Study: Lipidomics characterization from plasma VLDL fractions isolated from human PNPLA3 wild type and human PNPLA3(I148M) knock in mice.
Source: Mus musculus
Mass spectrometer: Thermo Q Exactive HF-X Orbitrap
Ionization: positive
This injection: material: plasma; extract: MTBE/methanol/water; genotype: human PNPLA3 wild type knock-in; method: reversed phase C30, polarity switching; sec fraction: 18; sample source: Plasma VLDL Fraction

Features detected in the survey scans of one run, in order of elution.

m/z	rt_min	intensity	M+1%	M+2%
275.123	12.24	2.0e5	-	-
266.173	12.24	2.0e5	-	-
415.211	12.24	1.8e5	-	-
533.541	12.24	1.8e5	-	-
207.085	12.24	1.5e5	-	-
414.270	12.24	1.4e5	-	-
201.889	12.24	1.3e5	-	-
226.130	12.24	1.3e5	-	-
339.051	12.24	1.3e5	-	-
681.579	12.26	5.0e5	54	-
269.064	12.26	4.9e5	-	-
556.530	12.26	4.1e5	32	-
353.154	12.26	4.1e5	-	-
265.091	12.26	3.5e5	-	-
409.313	12.26	3.4e5	-	-
389.302	12.26	2.3e5	-	-
282.117	12.26	1.9e5	-	-
723.708	12.26	1.7e5	-	-
265.127	12.26	1.7e5	-	-
323.183	12.26	1.5e5	-	-
313.996	12.26	1.4e5	-	-
213.171	12.26	1.3e5	-	-
293.270	12.26	1.1e5	-	-
240.190	12.26	1.0e5	-	-
283.080	12.27	4.7e5	-	-
251.111	12.27	4.4e5	-	-
237.096	12.27	3.5e5	-	-
757.621	12.27	3.3e5	72	-
269.197	12.27	2.1e5	-	-
738.747	12.27	2.0e5	-	-
665.602	12.27	2.0e5	-	-
265.239	12.27	1.9e5	-	-
567.492	12.27	1.9e5	-	-
287.147	12.27	1.8e5	-	-
281.172	12.27	1.8e5	-	-
279.181	12.27	1.6e5	-	-
222.171	12.27	1.2e5	-	-
279.106	12.29	3.3e5	-	-
281.122	12.29	2.8e5	-	-
998.289	12.29	2.5e5	69	-
